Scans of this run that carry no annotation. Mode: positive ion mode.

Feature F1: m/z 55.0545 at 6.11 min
55.054/1.000
53.039/0.381
53.002/0.160
51.023/0.014

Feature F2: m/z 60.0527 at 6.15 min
60.081/0.515
60.053/1.000
60.045/0.536
59.961/0.007
59.930/0.014

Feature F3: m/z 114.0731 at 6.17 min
108.958/0.170
104.082/0.019
91.057/0.252
90.948/0.642
86.071/0.066
86.060/0.014
73.047/0.049
72.937/1.000
72.081/0.049
72.044/0.013
68.050/0.027
55.935/0.010

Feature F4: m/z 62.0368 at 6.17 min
62.037/1.000
52.233/0.032

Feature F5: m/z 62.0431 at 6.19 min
62.043/1.000
53.636/0.018

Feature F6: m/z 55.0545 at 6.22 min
55.055/1.000
53.039/0.370
53.003/0.154
51.023/0.022

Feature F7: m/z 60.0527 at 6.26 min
60.053/1.000
54.972/0.007
54.006/0.009

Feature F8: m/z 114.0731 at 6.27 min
108.958/0.162
104.082/0.018
91.057/0.202
90.948/0.632
86.071/0.056
86.060/0.010
73.047/0.056
72.937/1.000
72.081/0.036
68.049/0.021
55.935/0.014

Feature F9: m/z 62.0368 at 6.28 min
62.043/1.000
62.037/0.689
62.032/0.186

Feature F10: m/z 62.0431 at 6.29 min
62.043/1.000
59.521/0.022
59.028/0.022
58.678/0.024
54.951/0.019

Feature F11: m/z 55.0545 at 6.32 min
55.055/1.000
53.039/0.378
53.002/0.173
51.023/0.019
50.839/0.011

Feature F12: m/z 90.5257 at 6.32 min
81.000/0.038
79.021/0.061
73.047/0.226
72.937/1.000
72.081/0.142
71.929/0.073
65.039/0.038
62.990/0.017
61.011/0.031
55.935/0.021
55.055/0.013

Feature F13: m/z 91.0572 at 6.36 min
91.058/0.834
91.053/0.138
81.000/0.026
79.021/0.036
73.084/0.017
73.047/0.276
72.983/0.017
72.937/1.000
69.991/0.015
67.903/0.018
65.038/0.040
62.990/0.027
61.011/0.039
60.031/0.013
57.080/0.014
55.935/0.018

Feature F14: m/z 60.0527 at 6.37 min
60.053/1.000
58.349/0.011
56.810/0.011

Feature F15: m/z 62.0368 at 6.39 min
62.037/1.000
59.521/0.115
55.975/0.038

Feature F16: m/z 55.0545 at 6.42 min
55.055/1.000
53.039/0.351
53.003/0.166
51.023/0.022

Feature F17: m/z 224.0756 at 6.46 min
201.060/0.364
199.044/1.000
197.028/0.323
185.028/0.110
182.029/0.149
159.013/0.180
156.997/0.966
142.982/0.121
139.982/0.455
116.966/0.318

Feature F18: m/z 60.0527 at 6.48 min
60.081/0.617
60.053/0.458
60.045/1.000

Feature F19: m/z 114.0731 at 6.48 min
108.958/0.173
91.057/0.113
90.948/0.649
86.071/0.033
73.047/0.025
72.937/1.000
72.081/0.028
68.049/0.010
55.935/0.015

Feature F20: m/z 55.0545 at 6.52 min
55.055/1.000
53.039/0.309
53.003/0.189
51.023/0.016

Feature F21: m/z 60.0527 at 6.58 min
60.081/0.435
60.053/0.354
60.045/1.000

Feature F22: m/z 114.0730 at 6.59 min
108.958/0.169
91.057/0.126
90.948/0.686
86.071/0.034
73.047/0.029
72.937/1.000
72.081/0.025
68.050/0.011
55.935/0.013

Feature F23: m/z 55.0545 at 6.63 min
55.055/1.000
53.039/0.402
53.003/0.191
51.023/0.014

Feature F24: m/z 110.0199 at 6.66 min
105.003/1.000
100.024/0.496
96.009/0.092
87.004/0.343
86.993/0.288
84.118/0.082
82.065/0.511
74.080/0.080
68.982/0.130

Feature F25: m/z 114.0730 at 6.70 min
108.958/0.167
104.082/0.010
91.057/0.134
90.948/0.671
86.071/0.034
73.047/0.033
72.937/1.000
72.081/0.031
68.049/0.011
55.935/0.014

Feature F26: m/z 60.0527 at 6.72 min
60.081/0.319
60.053/0.218
60.045/1.000

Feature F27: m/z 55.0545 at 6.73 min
55.055/1.000
53.039/0.406
53.003/0.168
51.023/0.022

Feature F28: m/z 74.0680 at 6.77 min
74.068/0.269
71.178/0.026
71.029/0.029
68.526/0.038
66.008/0.028
59.521/0.053
57.070/0.033
57.045/0.031
57.034/0.077
56.058/1.000
56.050/0.142
55.935/0.033

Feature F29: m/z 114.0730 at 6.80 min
108.958/0.169
91.057/0.146
90.948/0.675
86.071/0.029
73.047/0.029
72.937/1.000
72.081/0.028
55.935/0.013

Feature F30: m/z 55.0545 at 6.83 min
55.055/1.000
53.039/0.399
53.003/0.159
51.023/0.023

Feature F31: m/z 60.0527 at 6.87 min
60.081/0.248
60.053/0.166
60.045/1.000

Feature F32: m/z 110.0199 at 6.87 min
105.003/1.000
101.056/0.082
100.024/0.407
89.044/0.093
87.004/0.416
86.993/0.327
82.065/0.457
68.982/0.131

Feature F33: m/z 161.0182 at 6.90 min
161.018/1.000
137.987/0.121
133.065/0.116
132.969/0.224
125.003/0.116
114.966/0.085
105.070/0.201
97.007/0.103
76.086/0.090
71.907/0.082

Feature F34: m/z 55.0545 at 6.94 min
55.055/1.000
53.039/0.365
53.003/0.177
51.023/0.014

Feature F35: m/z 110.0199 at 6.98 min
105.003/1.000
100.024/0.353
87.004/0.454
86.993/0.300
82.065/0.599
68.982/0.120
65.083/0.084

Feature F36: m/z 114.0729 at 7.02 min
108.958/0.169
104.082/0.010
91.057/0.134
90.948/0.623
86.071/0.030
73.047/0.037
72.937/1.000
72.081/0.022
68.049/0.010
55.935/0.013

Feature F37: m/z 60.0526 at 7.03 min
60.081/0.236
60.053/0.144
60.045/1.000

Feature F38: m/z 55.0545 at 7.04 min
55.054/1.000
53.039/0.342
53.002/0.163
52.927/0.007
51.023/0.012

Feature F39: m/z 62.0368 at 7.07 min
62.037/1.000
59.521/0.150

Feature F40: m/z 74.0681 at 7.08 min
74.068/0.259
71.029/0.060
68.526/0.043
68.517/0.030
60.022/0.045
59.521/0.049
57.045/0.030
57.034/0.091
56.058/1.000
56.050/0.168
54.042/0.029
50.304/0.032

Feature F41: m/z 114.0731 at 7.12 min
108.958/0.172
104.082/0.013
91.057/0.156
90.948/0.688
86.071/0.035
73.047/0.040
72.937/1.000
72.081/0.028
55.935/0.011

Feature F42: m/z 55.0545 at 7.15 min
55.055/1.000
53.039/0.370
53.003/0.155
51.023/0.016

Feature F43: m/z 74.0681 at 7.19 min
74.068/0.270
69.498/0.029
69.405/0.032
68.526/0.031
66.832/0.034
64.997/0.029
62.276/0.029
59.956/0.031
59.521/0.065
57.045/0.033
57.034/0.081
56.366/0.028
56.058/1.000
56.050/0.160
55.935/0.026

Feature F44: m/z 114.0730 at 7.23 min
108.958/0.172
104.082/0.011
91.057/0.167
90.948/0.659
86.071/0.045
73.047/0.047
72.937/1.000
72.081/0.032
68.049/0.013
55.935/0.010

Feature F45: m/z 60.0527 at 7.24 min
60.081/0.187
60.053/0.135
60.045/1.000

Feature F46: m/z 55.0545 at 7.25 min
55.055/1.000
53.039/0.352
53.003/0.160
51.023/0.013

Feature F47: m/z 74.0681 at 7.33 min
74.068/0.253
71.029/0.041
69.525/0.049
68.527/0.037
66.779/0.032
66.024/0.033
59.521/0.089
57.045/0.033
57.034/0.073
56.058/1.000
56.050/0.133
55.652/0.029
54.062/0.031
54.042/0.035
50.246/0.029

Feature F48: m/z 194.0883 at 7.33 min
194.088/0.413
163.816/0.213
149.060/0.235
135.043/1.000
58.065/0.627

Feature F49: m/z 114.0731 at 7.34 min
108.958/0.162
104.082/0.011
91.057/0.203
90.948/0.654
86.071/0.048
73.047/0.046
72.937/1.000
72.081/0.034
55.935/0.012

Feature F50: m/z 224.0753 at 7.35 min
201.060/0.367
199.044/1.000
197.028/0.243
185.028/0.141
159.014/0.208
156.997/0.847
142.982/0.209
139.982/0.317
116.966/0.255

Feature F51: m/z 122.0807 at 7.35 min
116.966/0.078
107.073/0.040
105.061/1.000
105.033/0.237
104.058/0.140
99.003/0.032
98.941/0.036
97.008/0.165
95.076/0.229
94.073/0.133
93.061/0.043
92.058/0.079
80.931/0.062
79.054/0.229
62.929/0.073

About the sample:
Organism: Homo sapiens
Sample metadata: material: plasma (reference material SRM 1950); method: LC-MS/MS positive, data-dependent MS2 setting IE2
Study: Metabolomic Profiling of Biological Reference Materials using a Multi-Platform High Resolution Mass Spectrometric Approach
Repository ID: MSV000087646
